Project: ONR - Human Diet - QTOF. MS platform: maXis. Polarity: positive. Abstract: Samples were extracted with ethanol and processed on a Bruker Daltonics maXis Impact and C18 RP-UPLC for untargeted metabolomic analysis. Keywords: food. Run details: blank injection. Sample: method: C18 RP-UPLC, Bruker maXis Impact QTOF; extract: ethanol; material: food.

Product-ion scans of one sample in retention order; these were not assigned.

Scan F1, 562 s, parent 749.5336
# S 30-100%
184.0726 / 577.5185 / 578.5215
# M 10-30%
239.2388 / 313.2702 / 605.5505
# W 0-10%
95.0856 / 109.1029 / 195.0059 / 247.2451 / 265.2525 / 339.2906 / 506.3620 / 579.5251 / 606.5642 / 633.4944 / 709.3860 / 711.3843

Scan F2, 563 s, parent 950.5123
# S 30-100%
810.5994 / 811.6025
# M 10-30%
146.9812 / 184.0738 / 627.5301 / 751.5183 / 752.5272 / 812.6107
# W 0-10%
605.5463 / 606.5723 / 628.5490 / 753.5370 / 950.5244

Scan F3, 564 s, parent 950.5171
# S 30-100%
146.9810 / 810.5976 / 811.6033
# M 10-30%
184.0745 / 627.5344 / 751.5215 / 752.5281 / 812.5977
# W 0-10%
605.5471

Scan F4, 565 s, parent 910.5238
# S 30-100%
305.9809 / 910.5239
# M 10-30%
306.9809
# W 0-10%
104.1076 / 283.0182 / 286.9915 / 303.9875 / 307.9787 / 810.5975 / 907.7710

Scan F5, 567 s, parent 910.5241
# S 30-100%
305.9806 / 910.5233
# M 10-30%
306.9835
# W 0-10%
104.1075 / 283.0230 / 286.9906 / 303.9866 / 307.9817 / 908.7784

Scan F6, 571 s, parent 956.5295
# S 30-100%
184.0734 / 788.6141
# M 10-30%
146.9814 / 305.9800 / 789.6227 / 790.6206 / 810.5927 / 811.5963
# W 0-10%
185.0727 / 605.5494 / 627.5257 / 628.5358 / 751.5190 / 753.5181 / 812.6138 / 813.5936 / 910.5172 / 911.5299

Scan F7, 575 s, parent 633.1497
# S 30-100%
633.1490
# W 0-10%
91.0553 / 169.0526 / 225.0514 / 267.0004 / 268.0003 / 269.0020 / 281.0508 / 282.0556 / 287.0129 / 341.0178 / 355.0702 / 356.0723 / 357.0665 / 358.0635 / 383.3134 / 405.2929 / 524.4766

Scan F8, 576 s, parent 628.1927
# S 30-100%
223.0639 / 285.0107 / 355.0698 / 356.0723
# M 10-30%
207.0348 / 224.0638 / 225.0442 / 267.0002 / 268.0032 / 281.0535 / 299.0649 / 300.0618 / 357.0683 / 359.0328 / 371.0982 / 372.1045 / 429.0873 / 625.0324

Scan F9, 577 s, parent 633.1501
# S 30-100%
633.1494
# W 0-10%
223.0601 / 224.0639 / 226.0471 / 281.0544 / 285.0104 / 299.0675 / 327.2530 / 341.0276 / 355.0692 / 355.2881 / 357.0706 / 358.0622 / 373.0944 / 377.2574 / 431.0857 / 545.4573 / 631.4666

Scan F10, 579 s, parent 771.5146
# S 30-100%
184.0738 / 195.0036
# M 10-30%
577.5183 / 771.5166
# W 0-10%
86.0963 / 185.0775 / 578.5202 / 579.5360 / 599.5050 / 627.5328 / 631.5651 / 633.5052 / 634.5048

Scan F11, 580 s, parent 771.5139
# S 30-100%
184.0741 / 195.0031
# M 10-30%
771.5140
# W 0-10%
185.0779 / 577.5211 / 578.5306 / 599.4985 / 627.5453 / 628.5384 / 633.5105

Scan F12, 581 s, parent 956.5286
# S 30-100%
184.0730
# M 10-30%
788.6130 / 789.6189 / 810.5916 / 811.6006
# W 0-10%
146.9832 / 185.0755 / 305.9857 / 306.9822 / 577.5181 / 628.5350 / 751.5388 / 753.5228 / 790.6155 / 812.6188 / 910.5265 / 911.5158

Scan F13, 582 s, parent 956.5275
# S 30-100%
184.0738
# M 10-30%
788.6163 / 789.6131
# W 0-10%
186.0791 / 305.9803 / 504.3439 / 606.5424 / 751.5252 / 790.6174 / 810.6043 / 811.5980 / 813.5970 / 910.5264 / 953.6694 / 954.6898

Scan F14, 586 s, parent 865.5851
# S 30-100%
184.0748 / 605.5502 / 606.5554 / 810.6003
# M 10-30%
146.9827 / 627.5320 / 751.5288 / 811.5983
# W 0-10%
81.0698 / 135.1140 / 149.1293 / 207.9992 / 341.3078 / 506.3658 / 603.5315 / 607.5593 / 752.5183

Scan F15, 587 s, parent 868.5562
# S 30-100%
184.0740 / 605.5480 / 606.5518 / 810.5950
# M 10-30%
146.9800 / 265.2523 / 607.5560 / 627.5370 / 751.5261 / 752.5345 / 811.6050 / 865.6274 / 868.5494
# W 0-10%
207.9963 / 393.2982 / 504.3416 / 685.6131 / 812.5882

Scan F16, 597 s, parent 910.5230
# S 30-100%
305.9811 / 910.5259
# M 10-30%
303.9877 / 306.9816
# W 0-10%
104.1079 / 307.9827 / 633.5106

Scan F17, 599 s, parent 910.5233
# S 30-100%
305.9803 / 910.5224
# M 10-30%
306.9826
# W 0-10%
104.1079 / 283.0201 / 286.9859 / 303.9856 / 605.5569 / 633.5080

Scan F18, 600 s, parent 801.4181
# S 30-100%
184.0741 / 633.5067 / 634.5092
# M 10-30%
355.2847 / 635.5092 / 657.5875 / 661.6110
# W 0-10%
124.9999 / 377.2685 / 383.3167 / 405.3064 / 523.4720 / 627.5418 / 658.5886 / 659.5126 / 660.5240 / 662.6139 / 799.6510

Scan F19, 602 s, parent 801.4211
# S 30-100%
184.0735 / 633.5065 / 634.5129
# M 10-30%
635.5142 / 661.6062
# W 0-10%
185.0757 / 355.2807 / 377.2670 / 523.4725 / 545.4558 / 657.5834 / 658.5845 / 659.5168 / 662.6324

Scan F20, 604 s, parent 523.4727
# S 30-100%
95.0856 / 123.1191 / 211.2044 / 521.3011 / 523.4727

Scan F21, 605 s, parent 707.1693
# S 30-100%
707.1699
# W 0-10%
184.0722 / 223.0630 / 281.0504 / 283.0526 / 285.0094 / 299.0608 / 301.0591 / 342.0244 / 343.0124 / 355.0697 / 356.0669 / 357.0670 / 359.0316 / 361.0270 / 373.0959 / 447.1234 / 705.5870

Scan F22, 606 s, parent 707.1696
# S 30-100%
707.1691
# W 0-10%
184.0719 / 223.0643 / 225.0502 / 281.0512 / 282.0537 / 283.0481 / 299.0606 / 355.0740 / 356.0688 / 357.0685 / 358.0824 / 360.0316 / 373.0948 / 430.0877 / 431.0860 / 605.5498 / 705.4836

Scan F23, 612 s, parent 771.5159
# S 30-100%
184.0737 / 195.0024 / 633.5060 / 634.5059
# M 10-30%
383.3202 / 577.5142 / 771.5156
# W 0-10%
355.0661 / 355.2820 / 545.4542 / 578.5240 / 605.5468 / 627.5283 / 628.5378 / 629.5529 / 631.5581 / 635.5063 / 769.4998

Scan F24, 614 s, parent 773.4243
# S 30-100%
184.0734 / 195.0039 / 633.5076 / 634.5083
# M 10-30%
355.0693 / 771.5102
# W 0-10%
185.0739 / 299.0753 / 355.2809 / 356.0732 / 359.0300 / 371.1018 / 377.2670 / 577.5170 / 578.5181 / 600.5056 / 631.5618 / 635.5068

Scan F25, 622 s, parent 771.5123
# S 30-100%
184.0733 / 195.0020 / 633.5057 / 634.5071
# M 10-30%
355.0705 / 577.5185 / 627.5404 / 771.5060
# W 0-10%
355.2869 / 377.2642 / 545.4562 / 578.5355 / 599.5056 / 603.5294 / 629.5469 / 631.5670 / 769.4939 / 769.5891

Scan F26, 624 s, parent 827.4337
# S 30-100%
659.5229 / 660.5240
# M 10-30%
184.0718 / 661.5264
# W 0-10%
95.0872 / 216.9232 / 383.3188 / 409.3365 / 549.4803 / 550.4874 / 603.5363 / 633.4983 / 684.6180 / 687.6348 / 688.6276

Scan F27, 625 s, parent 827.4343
# S 30-100%
659.5219 / 660.5249
# M 10-30%
184.0724 / 661.5244
# W 0-10%
377.2682 / 409.3363 / 549.4910 / 550.4863 / 571.4708 / 633.5126 / 683.5943 / 685.6203

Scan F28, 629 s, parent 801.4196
# S 30-100%
184.0740 / 633.5034 / 634.5104 / 657.5833 / 659.5226
# M 10-30%
355.2833 / 658.5793 / 660.5267 / 661.6109
# W 0-10%
137.1318 / 378.2704 / 635.5226 / 661.5370 / 798.5479 / 799.5029

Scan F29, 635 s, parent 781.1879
# S 30-100%
781.1880
# M 10-30%
184.0735 / 355.0691 / 356.0714 / 357.0679
# W 0-10%
147.0661 / 223.0626 / 224.0645 / 281.0476 / 299.0638 / 300.0630 / 341.0197 / 342.0181 / 343.0146 / 359.0325 / 361.0247 / 371.0983 / 373.1089

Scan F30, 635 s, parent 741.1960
# S 30-100%
147.0650 / 149.0447 / 239.0957 / 281.0513 / 282.0495 / 299.0627 / 300.0629 / 341.0175 / 359.0286 / 415.0355
# M 10-30%
73.0465 / 207.0329 / 221.0845 / 225.0432 / 283.0533 / 344.9753 / 355.0698 / 416.0356

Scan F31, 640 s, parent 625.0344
# S 30-100%
622.0288
# M 10-30%
540.0059 / 623.0320
# W 0-10%
477.9901 / 558.0163

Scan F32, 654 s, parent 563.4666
# S 30-100%
209.1173 / 237.1125
# M 10-30%
210.1205 / 282.2799 / 310.3116 / 560.5187 / 561.3905
# W 0-10%
111.0473 / 153.0533 / 181.0482 / 191.1062 / 238.1153 / 239.1162 / 281.2946 / 293.1726 / 299.3058 / 309.3184 / 327.3379

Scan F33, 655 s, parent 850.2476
# S 30-100%
355.0711 / 356.0721 / 371.0995 / 429.0874 / 685.5345
# M 10-30%
223.0641 / 281.0533 / 285.0078 / 299.0630 / 341.0168 / 357.0642 / 359.0293 / 361.0246 / 372.1053 / 686.5498
# W 0-10%
73.0475 / 207.0346 / 430.0919

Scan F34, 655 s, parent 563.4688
# S 30-100%
209.1170 / 237.1134
# M 10-30%
153.0545 / 191.1090 / 282.2815 / 299.3052 / 310.3102 / 560.5153 / 561.4009
# W 0-10%
111.0462 / 181.0472 / 210.1192 / 219.1005 / 238.1142 / 311.3116 / 327.3367 / 561.3220 / 561.5273

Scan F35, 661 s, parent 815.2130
# S 30-100%
221.0841 / 239.0957 / 281.0509 / 299.0626 / 355.0699 / 356.0708
# M 10-30%
147.0680 / 149.0450 / 184.0738 / 222.0865 / 267.0009 / 282.0525 / 285.0087 / 300.0625 / 341.0200 / 357.0688 / 359.0293 / 415.0387

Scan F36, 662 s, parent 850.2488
# S 30-100%
355.0701 / 356.0714 / 371.1002
# M 10-30%
223.0648 / 281.0519 / 285.0091 / 299.0608 / 341.0163 / 357.0688 / 359.0304 / 372.1000 / 429.0885 / 430.0912 / 445.1202
# W 0-10%
147.0680 / 225.0423 / 297.0817 / 373.0954

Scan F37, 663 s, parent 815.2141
# S 30-100%
149.0444 / 184.0720 / 221.0832 / 355.0703 / 356.0710
# M 10-30%
147.0674 / 207.0339 / 225.0441 / 239.0951 / 266.9972 / 281.0535 / 282.0510 / 285.0073 / 299.0597 / 357.0699 / 359.0272 / 361.0299 / 415.0398

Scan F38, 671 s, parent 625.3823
# S 30-100%
622.0289
# M 10-30%
540.0071 / 623.0316
# W 0-10%
264.2687 / 393.9707 / 477.9895 / 558.0176

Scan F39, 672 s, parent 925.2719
# S 30-100%
355.0690 / 371.1024 / 429.0890
# M 10-30%
223.0668 / 281.0513 / 299.0638 / 341.0190 / 356.0696 / 357.0672 / 359.0280 / 372.1005 / 430.0889 / 445.1178
# W 0-10%
267.0055 / 373.0981 / 431.0893 / 447.1172 / 922.0181

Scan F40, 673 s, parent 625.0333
# S 30-100%
622.0286
# M 10-30%
540.0058 / 623.0316
# W 0-10%
477.9905 / 558.0167

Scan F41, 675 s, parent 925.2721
# S 30-100%
355.0703 / 356.0710 / 371.1024 / 429.0893
# M 10-30%
223.0635 / 281.0492 / 299.0608 / 341.0159 / 357.0683 / 359.0300 / 372.1021 / 373.0987 / 430.0908 / 445.1229
# W 0-10%
266.9958 / 282.0488 / 285.0139 / 603.5341

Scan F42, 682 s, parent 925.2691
# S 30-100%
355.0709 / 371.1017 / 429.0893
# M 10-30%
223.0637 / 281.0509 / 299.0624 / 341.0211 / 356.0729 / 357.0679 / 359.0302 / 372.1041 / 373.0988 / 430.0908 / 445.1189
# W 0-10%
282.0482 / 285.0072 / 342.0180 / 360.0303

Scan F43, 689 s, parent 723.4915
# S 30-100%
495.2669 / 551.3311 / 607.3912 / 663.4510 / 685.4360 / 686.4404
# M 10-30%
496.2733 / 552.3342 / 608.3978 / 664.4536
# W 0-10%
148.9964 / 439.2043 / 553.3418 / 603.5270 / 625.5172 / 665.4648 / 687.4440 / 721.4880

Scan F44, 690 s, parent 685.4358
# S 30-100%
685.4368
# W 0-10%
683.6006

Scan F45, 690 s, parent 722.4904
# S 30-100%
495.2674 / 551.3295 / 607.3906 / 663.4520 / 685.4355 / 686.4411
# M 10-30%
496.2715 / 552.3344 / 608.3951 / 664.4575
# W 0-10%
439.2049 / 497.2748 / 553.3364 / 609.4037 / 665.4600

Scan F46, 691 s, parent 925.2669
# S 30-100%
355.0699 / 356.0692 / 371.1018 / 429.0895
# M 10-30%
223.0644 / 266.9999 / 281.0512 / 299.0623 / 341.0161 / 357.0679 / 359.0275 / 360.0295 / 372.1024 / 430.0885 / 445.1198
# W 0-10%
361.0270 / 373.1015 / 431.0881

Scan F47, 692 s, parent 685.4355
# S 30-100%
685.4355

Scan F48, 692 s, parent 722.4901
# S 30-100%
495.2665 / 551.3290 / 607.3904 / 685.4352
# M 10-30%
496.2697 / 552.3321 / 608.3941 / 663.4542 / 664.4567 / 686.4391
# W 0-10%
439.2036 / 665.4583

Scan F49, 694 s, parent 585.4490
# S 30-100%
585.4506
# W 0-10%
123.0420 / 195.0958 / 529.3925 / 530.3907 / 558.0149

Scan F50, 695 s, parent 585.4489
# S 30-100%
585.4493
# W 0-10%
117.9636 / 267.1205 / 529.3851 / 530.3887 / 558.0099 / 583.4060

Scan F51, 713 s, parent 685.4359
# S 30-100%
685.4360

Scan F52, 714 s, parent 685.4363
# S 30-100%
685.4363

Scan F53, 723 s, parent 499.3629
# S 30-100%
499.3621
# W 0-10%
153.0523 / 181.0829 / 237.1139 / 497.2248

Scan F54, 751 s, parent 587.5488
# S 30-100%
587.5496
# W 0-10%
585.5347

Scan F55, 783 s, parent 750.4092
# S 30-100%
709.3802 / 710.3843 / 711.3830
# M 10-30%
712.3842

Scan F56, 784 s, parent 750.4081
# S 30-100%
709.3802 / 710.3845 / 711.3815
# M 10-30%
712.3814

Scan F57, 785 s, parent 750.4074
# S 30-100%
709.3809 / 710.3835 / 711.3810
# M 10-30%
712.3833
# W 0-10%
713.3865

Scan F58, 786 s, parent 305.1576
# S 30-100%
305.1580
# M 10-30%
167.9971 / 303.1407
# W 0-10%
91.0574 / 303.1746

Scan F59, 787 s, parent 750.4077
# S 30-100%
709.3808 / 710.3844 / 711.3802
# M 10-30%
712.3828

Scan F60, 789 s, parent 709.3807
# S 30-100%
709.3786
# W 0-10%
206.8925 / 208.8953 / 216.9212 / 693.3480

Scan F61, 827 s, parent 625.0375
# S 30-100%
622.0284
# M 10-30%
540.0067 / 623.0312
# W 0-10%
477.9894 / 558.0167

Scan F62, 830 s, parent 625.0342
# S 30-100%
622.0290
# M 10-30%
540.0065 / 623.0318
# W 0-10%
477.9894 / 558.0168

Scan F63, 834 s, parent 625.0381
# S 30-100%
622.0291
# M 10-30%
540.0057 / 623.0317
# W 0-10%
477.9900 / 558.0159

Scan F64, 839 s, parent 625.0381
# S 30-100%
622.0288
# M 10-30%
540.0062 / 623.0318
# W 0-10%
477.9899 / 558.0167

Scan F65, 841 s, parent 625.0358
# S 30-100%
622.0285
# M 10-30%
540.0061 / 623.0314
# W 0-10%
477.9897 / 558.0161
